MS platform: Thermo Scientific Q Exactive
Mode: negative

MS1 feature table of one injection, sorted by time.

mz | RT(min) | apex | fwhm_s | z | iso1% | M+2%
185.041 | 12.34 | 1.1e5 | 11 | - | - | -
185.049 | 12.34 | 1.1e5 | 19 | - | - | -
287.090 | 12.34 | 1.0e5 | 25 | - | - | -
407.136 | 12.34 | 9.9e4 | 19 | - | - | -
380.153 | 12.34 | 9.7e4 | 26 | - | - | -
185.030 | 12.34 | 7.6e4 | 15 | - | - | -
567.233 | 12.34 | 7.1e4 | 17 | - | - | -
224.056 | 12.34 | 6.8e4 | 14 | - | - | -
156.030 | 12.34 | 4.3e4 | 6 | - | - | -
316.171 | 12.36 | 3.7e5 | 21 | - | - | -
182.066 | 12.36 | 3.2e5 | 19 | - | - | -
120.045 | 12.36 | 3.0e5 | 19 | - | - | -
99.027 | 12.36 | 2.0e5 | 15 | - | - | -
161.045 | 12.36 | 1.8e5 | 18 | - | - | -
143.035 | 12.36 | 1.4e5 | 7 | - | - | -
116.033 | 12.36 | 1.1e5 | 18 | - | - | -
563.229 | 12.36 | 8.3e4 | 11 | - | - | -
145.062 | 12.36 | 7.8e4 | 12 | - | - | -
169.070 | 12.39 | 3.6e5 | 21 | - | - | -
184.153 | 12.39 | 2.9e5 | 12 | - | - | -
183.994 | 12.39 | 2.6e5 | 10 | - | - | -
232.077 | 12.39 | 2.2e5 | 21 | - | - | -
223.156 | 12.39 | 2.0e5 | 14 | - | - | -
214.072 | 12.39 | 1.6e5 | 22 | - | - | -
90.028 | 12.39 | 1.5e5 | 18 | - | - | -
103.031 | 12.39 | 1.1e5 | 7 | - | - | -
158.082 | 12.39 | 8.1e4 | 110 | - | - | -
130.135 | 12.39 | 7.4e4 | 28 | - | - | -
226.083 | 12.39 | 6.9e4 | 40 | - | - | -
316.121 | 12.39 | 6.8e4 | 14 | - | - | -
219.945 | 12.39 | 5.3e4 | 25 | - | - | -
91.058 | 12.41 | 3.1e5 | 19 | - | - | -
113.024 | 12.41 | 2.7e5 | 18 | - | - | -
278.118 | 12.41 | 2.4e5 | 14 | - | - | -
229.066 | 12.41 | 2.1e5 | 17 | - | - | -
261.092 | 12.41 | 2.0e5 | 22 | - | - | -
327.088 | 12.41 | 1.7e5 | 26 | - | - | -
93.038 | 12.41 | 1.2e5 | 17 | - | - | -
144.030 | 12.41 | 9.9e4 | 24 | - | - | -
147.048 | 12.41 | 8.9e4 | 14 | - | - | -
138.067 | 12.41 | 8.5e4 | 17 | - | - | -
239.077 | 12.43 | 4.2e5 | 21 | 1 | 8 | -
267.079 | 12.43 | 4.2e5 | 38 | - | - | -
186.077 | 12.43 | 3.7e5 | 21 | - | - | -
104.062 | 12.43 | 3.6e5 | 21 | - | - | -
370.932 | 12.43 | 2.8e5 | 10 | - | - | -
88.039 | 12.43 | 2.4e5 | 19 | - | - | -
119.035 | 12.43 | 2.3e5 | 26 | - | - | -
219.010 | 12.43 | 1.8e5 | 18 | - | - | -
165.059 | 12.43 | 1.6e5 | 11 | - | - | -
453.163 | 12.43 | 1.5e5 | 24 | - | - | -
152.055 | 12.43 | 1.5e5 | 18 | - | - | -
317.117 | 12.43 | 1.5e5 | 21 | - | - | -
136.001 | 12.43 | 1.4e5 | 19 | - | - | -
86.025 | 12.43 | 1.4e5 | 57 | - | - | -
116.034 | 12.43 | 1.3e5 | 12 | - | - | -
372.165 | 12.43 | 1.2e5 | 19 | - | - | -
121.042 | 12.43 | 9.1e4 | 11 | - | - | -
222.054 | 12.43 | 9.0e4 | 13 | - | - | -
368.150 | 12.43 | 7.7e4 | 10 | - | - | -
397.156 | 12.43 | 7.4e4 | 17 | - | - | -
243.091 | 12.46 | 4.5e5 | 15 | - | - | -
105.003 | 12.46 | 4.2e5 | 11 | - | - | -
148.997 | 12.46 | 3.2e5 | 10 | - | - | -
121.033 | 12.46 | 2.4e5 | 25 | - | - | -
86.051 | 12.46 | 2.4e5 | 21 | - | - | -
564.233 | 12.46 | 2.0e5 | 29 | - | - | -
222.944 | 12.46 | 1.8e5 | 7 | - | - | -
108.029 | 12.46 | 1.8e5 | 17 | - | - | -
211.072 | 12.46 | 1.8e5 | 25 | - | - | -
134.047 | 12.46 | 1.7e5 | 17 | - | - | -
222.059 | 12.46 | 1.6e5 | 21 | - | - | -
430.177 | 12.46 | 1.5e5 | 15 | - | - | -
233.155 | 12.46 | 1.3e5 | 14 | - | - | -
343.065 | 12.46 | 1.2e5 | 13 | - | - | -
378.909 | 12.46 | 1.1e5 | 25 | - | - | -
230.078 | 12.46 | 1.1e5 | 14 | - | - | -
154.001 | 12.46 | 8.5e4 | 17 | - | - | -
242.052 | 12.46 | 8.3e4 | 36 | - | - | -
343.074 | 12.46 | 7.7e4 | 14 | - | - | -
353.149 | 12.46 | 7.4e4 | 12 | - | - | -
283.053 | 12.46 | 7.3e4 | 24 | - | - | -
89.016 | 12.46 | 7.1e4 | 14 | - | - | -
91.003 | 12.46 | 5.2e4 | 36 | - | - | -
157.123 | 12.48 | 4.5e5 | 107 | - | - | -
77.015 | 12.48 | 3.9e5 | 10 | - | - | -
381.150 | 12.48 | 3.1e5 | 31 | - | - | -
243.082 | 12.48 | 1.7e5 | 25 | - | - | -
75.063 | 12.48 | 1.0e5 | 15 | - | - | -
156.066 | 12.48 | 1.0e5 | 17 | - | - | -
165.050 | 12.48 | 9.7e4 | 43 | - | - | -
168.070 | 12.48 | 9.2e4 | 11 | - | - | -
136.103 | 12.48 | 9.2e4 | 10 | - | - | -
114.056 | 12.48 | 8.2e4 | 17 | - | - | -
71.032 | 12.48 | 7.3e4 | 17 | - | - | -
183.060 | 12.50 | 4.1e5 | 25 | - | - | -
212.068 | 12.50 | 4.0e5 | 27 | - | - | -
113.024 | 12.50 | 2.0e5 | 7 | - | - | -
564.225 | 12.50 | 1.7e5 | 28 | - | - | -
159.077 | 12.50 | 1.5e5 | 13 | - | - | -
205.051 | 12.50 | 1.4e5 | 36 | - | - | -
134.036 | 12.50 | 1.1e5 | 31 | - | - | -
379.381 | 12.50 | 1.1e5 | 14 | - | - | -
305.023 | 12.50 | 8.5e4 | 32 | - | - | -
168.066 | 12.50 | 8.5e4 | 34 | - | - | -
279.058 | 12.50 | 8.1e4 | 15 | - | - | -
251.097 | 12.50 | 6.5e4 | 7 | - | - | -
106.022 | 12.50 | 5.8e4 | 13 | - | - | -
116.034 | 12.50 | 5.7e4 | 24 | - | - | -
215.015 | 12.50 | 5.0e4 | 18 | - | - | -
220.949 | 12.52 | 3.2e5 | 10 | - | - | -
118.001 | 12.52 | 2.0e5 | 4 | - | - | -
166.998 | 12.52 | 1.6e5 | 4 | - | - | -
105.004 | 12.52 | 1.5e5 | 4 | - | - | -
377.139 | 12.52 | 1.5e5 | 31 | - | - | -
149.024 | 12.52 | 8.7e4 | 75 | - | - | -
196.073 | 12.52 | 6.8e4 | 103 | - | - | -
172.142 | 12.52 | 5.2e4 | 27 | - | - | -
152.046 | 12.55 | 2.2e5 | 27 | - | - | -
137.027 | 12.55 | 1.1e5 | 25 | - | - | -
156.998 | 12.55 | 8.4e4 | 92 | - | - | -
141.070 | 12.55 | 7.2e4 | 11 | - | - | -
183.102 | 12.55 | 5.7e4 | 6 | - | - | -
131.071 | 12.55 | 5.6e4 | 123 | - | - | -
144.066 | 12.55 | 4.8e4 | 108 | - | - | -
267.090 | 12.55 | 4.4e4 | 45 | - | - | -
262.123 | 12.57 | 1.7e5 | 11 | - | - | -
146.025 | 12.57 | 1.1e5 | 145 | - | - | -
158.939 | 12.57 | 9.9e4 | 14 | - | - | -
166.026 | 12.57 | 5.7e4 | 27 | - | - | -
134.866 | 12.57 | 5.1e4 | 24 | - | - | -
170.082 | 12.57 | 5.0e4 | 18 | - | - | -
158.033 | 12.57 | 4.9e4 | 19 | - | - | -
143.054 | 12.57 | 4.2e4 | 54 | - | - | -
77.015 | 12.59 | 3.1e5 | 29 | - | - | -
197.040 | 12.59 | 1.9e5 | 26 | - | - | -
393.142 | 12.59 | 1.6e5 | 38 | - | - | -
322.144 | 12.59 | 1.3e5 | 10 | - | - | -
298.100 | 12.59 | 1.1e5 | 8 | - | - | -
144.045 | 12.59 | 6.7e4 | 57 | - | - | -
96.009 | 12.59 | 4.5e4 | 86 | - | - | -
244.113 | 12.62 | 4.3e5 | 26 | - | - | -
132.868 | 12.62 | 1.2e5 | 36 | - | - | -
168.041 | 12.62 | 1.1e5 | 21 | - | - | -
74.015 | 12.62 | 1.0e5 | 20 | - | - | -
207.058 | 12.62 | 7.2e4 | 21 | - | - | -
331.097 | 12.62 | 5.8e4 | 13 | - | - | -
184.997 | 12.64 | 3.5e5 | 11 | - | - | -
289.050 | 12.64 | 1.0e5 | 17 | - | - | -
247.948 | 12.64 | 8.5e4 | 24 | - | - | -
116.112 | 12.64 | 6.3e4 | 17 | - | - | -
346.116 | 12.64 | 6.2e4 | 11 | - | - | -
475.133 | 12.64 | 5.5e4 | 16 | - | - | -
126.019 | 12.64 | 4.3e4 | 36 | - | - | -
248.197 | 12.67 | 8.3e4 | 14 | - | - | -
145.030 | 12.67 | 8.3e4 | 23 | - | - | -
377.130 | 12.67 | 6.4e4 | 11 | - | - | -
392.141 | 12.67 | 5.1e4 | 16 | - | - | -
245.043 | 12.69 | 2.4e5 | 9 | - | - | -
135.045 | 12.69 | 2.3e5 | 152 | - | - | -
116.972 | 12.69 | 1.8e5 | 47 | - | - | -
285.001 | 12.69 | 1.3e5 | 14 | - | - | -
141.070 | 12.69 | 7.8e4 | 23 | - | - | -
118.969 | 12.69 | 6.6e4 | 45 | - | - | -
213.186 | 12.69 | 4.6e4 | 75 | - | - | -
262.069 | 12.69 | 4.4e4 | 39 | - | - | -
74.004 | 12.69 | 4.2e4 | 9 | - | - | -
186.103 | 12.71 | 2.5e5 | 54 | 1 | 13 | -
234.048 | 12.71 | 2.2e5 | 19 | - | - | -
236.045 | 12.71 | 7.3e4 | 20 | - | - | -
326.049 | 12.71 | 4.7e4 | 20 | - | - | -
368.096 | 12.71 | 4.5e4 | 12 | - | - | -
192.958 | 12.71 | 4.4e4 | 47 | - | - | -
219.037 | 12.74 | 1.1e5 | 27 | - | - | -
173.082 | 12.74 | 5.8e4 | 14 | - | - | -
102.056 | 12.76 | 1.3e5 | 17 | - | - | -
246.056 | 12.76 | 1.1e5 | 22 | - | - | -
157.050 | 12.76 | 4.6e4 | 92 | - | - | -
119.947 | 12.81 | 8.4e4 | 44 | - | - | -
233.053 | 12.81 | 5.4e4 | 20 | - | - | -
261.067 | 12.83 | 2.9e5 | 20 | - | - | -
140.963 | 12.88 | 8.5e4 | 35 | - | - | -
105.989 | 12.98 | 4.6e5 | 99 | - | - | -
112.986 | 13.03 | 1.1e5 | 140 | - | - | -
80.917 | 13.03 | 4.5e4 | 68 | - | - | -
359.125 | 13.05 | 3.2e5 | 12 | 1 | 16 | -
381.107 | 13.05 | 5.2e4 | 13 | - | - | -
197.054 | 13.08 | 1.3e5 | 9 | - | - | -
97.041 | 13.08 | 1.1e5 | 9 | - | - | -
200.029 | 13.08 | 9.9e4 | 9 | - | - | -
301.135 | 13.08 | 8.8e4 | 9 | - | - | -
145.014 | 13.15 | 4.0e5 | 13 | 1 | 6 | -
135.895 | 13.15 | 1.2e5 | 44 | - | - | -
159.066 | 13.15 | 5.5e4 | 72 | - | - | -
173.957 | 13.15 | 5.2e4 | 32 | - | - | -
154.947 | 13.18 | 2.5e5 | 68 | - | - | -
357.109 | 13.18 | 1.6e5 | 10 | - | - | -
270.942 | 13.18 | 4.1e4 | 31 | - | - | -
115.004 | 13.23 | 2.2e5 | 7 | - | - | -
299.006 | 13.23 | 1.5e5 | 32 | - | - | -
204.970 | 13.23 | 1.4e5 | 31 | - | - | -
246.981 | 13.23 | 1.3e5 | 31 | - | - | -
322.967 | 13.23 | 4.7e4 | 15 | - | - | -
286.974 | 13.23 | 4.5e4 | 15 | - | - | -
99.006 | 13.25 | 3.3e5 | 81 | - | - | -
77.015 | 13.25 | 2.4e5 | 21 | - | - | -
132.982 | 13.25 | 2.0e5 | 66 | - | - | -
203.023 | 13.25 | 1.9e5 | 42 | - | - | -
223.020 | 13.25 | 1.7e5 | 52 | - | - | -
143.991 | 13.25 | 1.6e5 | 35 | - | - | -
283.029 | 13.25 | 1.0e5 | 19 | - | - | -
232.979 | 13.25 | 9.5e4 | 65 | - | - | -
90.971 | 13.25 | 8.8e4 | 31 | - | - | -
101.981 | 13.25 | 5.5e4 | 32 | - | - | -
338.999 | 13.25 | 5.0e4 | 15 | - | - | -
365.032 | 13.25 | 4.6e4 | 15 | - | - | -
127.001 | 13.25 | 4.4e4 | 84 | - | - | -
236.992 | 13.25 | 4.3e4 | 35 | - | - | -
181.009 | 13.28 | 1.6e5 | 34 | - | - | -
256.996 | 13.28 | 1.4e5 | 22 | - | - | -
381.009 | 13.28 | 6.6e4 | 16 | - | - | -
136.040 | 13.28 | 4.7e4 | 95 | - | - | -
313.931 | 13.30 | 1.3e5 | 22 | - | - | -
234.976 | 13.30 | 8.9e4 | 78 | - | - | -
218.006 | 13.32 | 1.8e5 | 71 | - | - | -
358.043 | 13.32 | 7.0e4 | 11 | - | - | -
118.010 | 13.35 | 2.6e5 | 4 | - | - | -
140.963 | 13.35 | 9.7e4 | 55 | - | - | -
186.052 | 13.35 | 4.9e4 | 10 | - | - | -
298.022 | 13.35 | 4.8e4 | 24 | - | - | -
145.050 | 13.37 | 2.7e5 | 23 | - | - | -
88.040 | 13.37 | 1.9e5 | 10 | - | - | -
202.026 | 13.37 | 1.7e5 | 73 | - | - | -
282.057 | 13.37 | 1.0e5 | 26 | - | - | -
174.008 | 13.37 | 9.2e4 | 26 | - | - | -
342.066 | 13.37 | 4.7e4 | 24 | - | - | -
303.055 | 13.37 | 4.5e4 | 11 | - | - | -
176.009 | 13.40 | 2.0e5 | 21 | - | - | -
400.131 | 13.40 | 1.9e5 | 17 | 1 | 16 | -
276.040 | 13.40 | 1.7e5 | 21 | - | - | -
190.037 | 13.40 | 1.5e5 | 39 | - | - | -
341.094 | 13.40 | 1.3e5 | 21 | - | - | -
260.062 | 13.40 | 9.5e4 | 23 | - | - | -
256.086 | 13.40 | 7.7e4 | 26 | - | - | -
202.033 | 13.40 | 7.3e4 | 26 | - | - | -
476.117 | 13.40 | 6.7e4 | 17 | - | - | -
220.996 | 13.40 | 6.5e4 | 68 | - | - | -
417.080 | 13.40 | 6.3e4 | 23 | - | - | -
422.113 | 13.40 | 6.2e4 | 17 | - | - | -
178.006 | 13.40 | 5.8e4 | 24 | - | - | -
317.049 | 13.40 | 5.4e4 | 9 | - | - | -
425.123 | 13.40 | 4.9e4 | 27 | - | - | -
281.073 | 13.42 | 1.4e5 | 23 | - | - | -
94.972 | 13.42 | 1.1e5 | 78 | - | - | -
302.119 | 13.42 | 6.4e4 | 19 | - | - | -
130.060 | 13.42 | 5.4e4 | 109 | - | - | -
216.019 | 13.44 | 1.6e5 | 23 | - | - | -
134.047 | 13.44 | 1.4e5 | 146 | - | - | -
335.077 | 13.44 | 1.2e5 | 17 | - | - | -
398.123 | 13.44 | 1.2e5 | 24 | - | - | -
275.056 | 13.44 | 1.2e5 | 20 | - | - | -
394.114 | 13.44 | 9.5e4 | 17 | - | - | -
141.070 | 13.44 | 8.6e4 | 9 | - | - | -
317.130 | 13.44 | 8.0e4 | 19 | - | - | -
275.065 | 13.44 | 5.6e4 | 16 | - | - | -
535.154 | 13.44 | 5.5e4 | 16 | - | - | -
75.029 | 13.44 | 4.9e4 | 63 | - | - | -
541.171 | 13.44 | 4.8e4 | 14 | - | - | -
293.020 | 13.44 | 4.6e4 | 20 | - | - | -
303.131 | 13.47 | 1.9e5 | 17 | - | - | -
201.071 | 13.47 | 1.5e5 | 27 | - | - | -
237.109 | 13.47 | 1.3e5 | 16 | - | - | -
294.013 | 13.47 | 1.3e5 | 20 | - | - | -
171.066 | 13.47 | 1.1e5 | 34 | - | - | -
441.193 | 13.47 | 7.8e4 | 13 | - | - | -
196.061 | 13.47 | 6.0e4 | 26 | - | - | -
201.057 | 13.47 | 5.6e4 | 24 | - | - | -
188.056 | 13.47 | 5.0e4 | 7 | - | - | -
314.946 | 13.47 | 4.3e4 | 63 | - | - | -
336.060 | 13.47 | 4.2e4 | 17 | - | - | -
300.002 | 13.47 | 4.2e4 | 20 | - | - | -
335.062 | 13.47 | 4.2e4 | 21 | - | - | -
350.122 | 13.49 | 1.8e5 | 13 | - | - | -
162.068 | 13.49 | 1.7e5 | 10 | - | - | -
285.121 | 13.49 | 1.7e5 | 10 | - | - | -
293.016 | 13.49 | 1.4e5 | 21 | 1 | 21 | 17
319.100 | 13.49 | 8.8e4 | 20 | - | - | -
212.835 | 13.49 | 8.2e4 | 20 | - | - | -
349.119 | 13.49 | 6.8e4 | 11 | - | - | -
446.119 | 13.49 | 6.8e4 | 13 | - | - | -
427.164 | 13.49 | 6.0e4 | 9 | - | - | -
127.040 | 13.49 | 4.6e4 | 149 | - | - | -
305.079 | 13.52 | 3.6e5 | 13 | 1 | 10 | -
127.897 | 13.52 | 3.5e5 | 47 | - | - | -
77.015 | 13.52 | 2.4e5 | 7 | - | - | -
249.016 | 13.52 | 2.3e5 | 13 | - | - | -
147.946 | 13.52 | 2.1e5 | 53 | - | - | -
385.131 | 13.52 | 1.7e5 | 14 | - | - | -
338.004 | 13.52 | 1.5e5 | 14 | - | - | -
246.042 | 13.52 | 1.4e5 | 16 | - | - | -
217.836 | 13.52 | 1.0e5 | 51 | - | - | -
149.944 | 13.52 | 7.9e4 | 92 | - | - | -
316.052 | 13.52 | 7.9e4 | 20 | - | - | -
99.009 | 13.52 | 7.4e4 | 87 | - | - | -
140.964 | 13.52 | 7.1e4 | 11 | - | - | -
118.061 | 13.52 | 5.7e4 | 9 | - | - | -
283.097 | 13.52 | 5.1e4 | 14 | - | - | -
293.029 | 13.52 | 5.1e4 | 34 | - | - | -
161.045 | 13.52 | 5.1e4 | 17 | - | - | -
380.051 | 13.52 | 4.7e4 | 14 | - | - | -
100.040 | 13.52 | 4.7e4 | 14 | - | - | -
103.957 | 13.52 | 4.6e4 | 96 | - | - | -
233.992 | 13.52 | 4.3e4 | 19 | - | - | -
148.906 | 13.52 | 4.3e4 | 116 | - | - | -
74.988 | 13.52 | 4.2e4 | 10 | - | - | -
376.110 | 13.54 | 1.2e5 | 20 | - | - | -
250.981 | 13.54 | 1.1e5 | 39 | - | - | -
214.833 | 13.54 | 6.5e4 | 20 | - | - | -
327.061 | 13.54 | 4.2e4 | 14 | - | - | -
200.041 | 13.56 | 6.4e4 | 24 | - | - | -
196.994 | 13.59 | 3.0e5 | 67 | - | - | -
215.837 | 13.59 | 2.2e5 | 50 | - | - | -
116.035 | 13.59 | 9.3e4 | 38 | - | - | -
214.039 | 13.59 | 8.6e4 | 24 | - | - | -
221.031 | 13.59 | 8.4e4 | 29 | - | - | -
369.993 | 13.59 | 6.5e4 | 23 | - | - | -
332.112 | 13.59 | 6.5e4 | 7 | - | - | -
147.030 | 13.59 | 6.4e4 | 19 | - | - | -
232.925 | 13.59 | 6.1e4 | 56 | - | - | -
210.932 | 13.59 | 6.1e4 | 74 | - | - | -
145.098 | 13.59 | 4.7e4 | 109 | - | - | -
160.025 | 13.61 | 1.9e5 | 9 | - | - | -
208.934 | 13.61 | 1.6e5 | 71 | - | - | -
182.009 | 13.61 | 1.5e5 | 9 | - | - | -
94.030 | 13.61 | 1.2e5 | 10 | - | - | -
158.043 | 13.61 | 1.2e5 | 26 | - | - | -
222.036 | 13.61 | 1.1e5 | 26 | - | - | -
356.171 | 13.61 | 7.1e4 | 39 | - | - | -
195.089 | 13.63 | 3.9e5 | 9 | 1 | 10 | -
111.020 | 13.66 | 1.2e5 | 131 | - | - | -
247.990 | 13.66 | 1.2e5 | 40 | - | - | -
159.023 | 13.66 | 9.5e4 | 37 | - | - | -
156.028 | 13.66 | 6.6e4 | 13 | - | - | -
199.055 | 13.66 | 5.4e4 | 14 | - | - | -
232.014 | 13.66 | 4.4e4 | 11 | - | - | -
127.051 | 13.68 | 2.6e5 | 13 | - | - | -
286.102 | 13.68 | 2.5e5 | 9 | - | - | -
334.177 | 13.68 | 2.0e5 | 13 | 1 | 21 | -
230.039 | 13.68 | 1.8e5 | 11 | - | - | -
227.065 | 13.68 | 1.4e5 | 11 | - | - | -
319.027 | 13.68 | 7.9e4 | 11 | - | - | -
472.207 | 13.68 | 7.8e4 | 18 | - | - | -
167.044 | 13.68 | 5.9e4 | 10 | - | - | -
331.145 | 13.68 | 5.5e4 | 11 | - | - | -
193.035 | 13.68 | 4.5e4 | 9 | - | - | -
313.113 | 13.68 | 4.4e4 | 6 | - | - | -
272.108 | 13.71 | 4.4e5 | 11 | - | - | -
242.098 | 13.71 | 1.9e5 | 20 | - | - | -
74.004 | 13.71 | 8.5e4 | 16 | - | - | -
122.024 | 13.71 | 7.5e4 | 11 | - | - | -
309.068 | 13.71 | 7.4e4 | 7 | - | - | -
102.056 | 13.73 | 3.4e5 | 10 | - | - | -
168.028 | 13.73 | 1.2e5 | 10 | - | - | -
231.023 | 13.73 | 7.0e4 | 9 | - | - | -
200.997 | 13.75 | 4.3e4 | 9 | - | - | -
272.086 | 13.78 | 1.1e5 | 10 | - | - | -
122.024 | 13.78 | 9.1e4 | 9 | - | - | -
245.075 | 13.80 | 4.1e5 | 14 | 1 | 9 | -
320.047 | 13.80 | 2.9e5 | 39 | - | - | -
104.002 | 13.80 | 2.3e5 | 10 | - | - | -
462.114 | 13.80 | 1.6e5 | 9 | - | - | -
197.567 | 13.80 | 5.7e4 | 7 | - | - | -
273.070 | 13.80 | 5.3e4 | 9 | - | - | -
290.119 | 13.82 | 3.6e5 | 13 | - | - | -
415.141 | 13.82 | 8.2e4 | 18 | - | - | -
279.000 | 13.82 | 7.7e4 | 39 | - | - | -
389.126 | 13.82 | 6.9e4 | 17 | - | - | -
161.994 | 13.82 | 6.0e4 | 13 | - | - | -
355.978 | 13.82 | 5.1e4 | 26 | - | - | -
267.057 | 13.82 | 4.4e4 | 13 | - | - | -
316.117 | 13.85 | 2.5e5 | 7 | - | - | -
144.028 | 13.85 | 8.0e4 | 13 | - | - | -
242.080 | 13.85 | 6.8e4 | 7 | - | - | -
174.934 | 13.85 | 6.2e4 | 13 | - | - | -
112.937 | 13.85 | 5.2e4 | 7 | - | - | -
177.903 | 13.85 | 4.7e4 | 16 | - | - | -
189.013 | 13.87 | 4.5e5 | 13 | - | - | -
116.889 | 13.87 | 1.5e5 | 9 | - | - | -
234.958 | 13.87 | 1.3e5 | 16 | - | - | -
194.820 | 13.87 | 1.1e5 | 9 | - | - | -
118.092 | 13.87 | 9.8e4 | 7 | - | - | -
105.032 | 13.87 | 6.1e4 | 13 | - | - | -
268.041 | 13.87 | 5.3e4 | 10 | - | - | -
200.023 | 13.87 | 4.3e4 | 16 | - | - | -
231.060 | 13.90 | 4.3e5 | 11 | 1 | 7 | -
186.038 | 13.90 | 3.6e5 | 14 | - | - | -
214.048 | 13.90 | 1.8e5 | 7 | - | - | -
203.023 | 13.90 | 1.5e5 | 34 | - | - | -
458.192 | 13.90 | 1.2e5 | 11 | - | - | -
356.977 | 13.90 | 7.9e4 | 10 | - | - | -
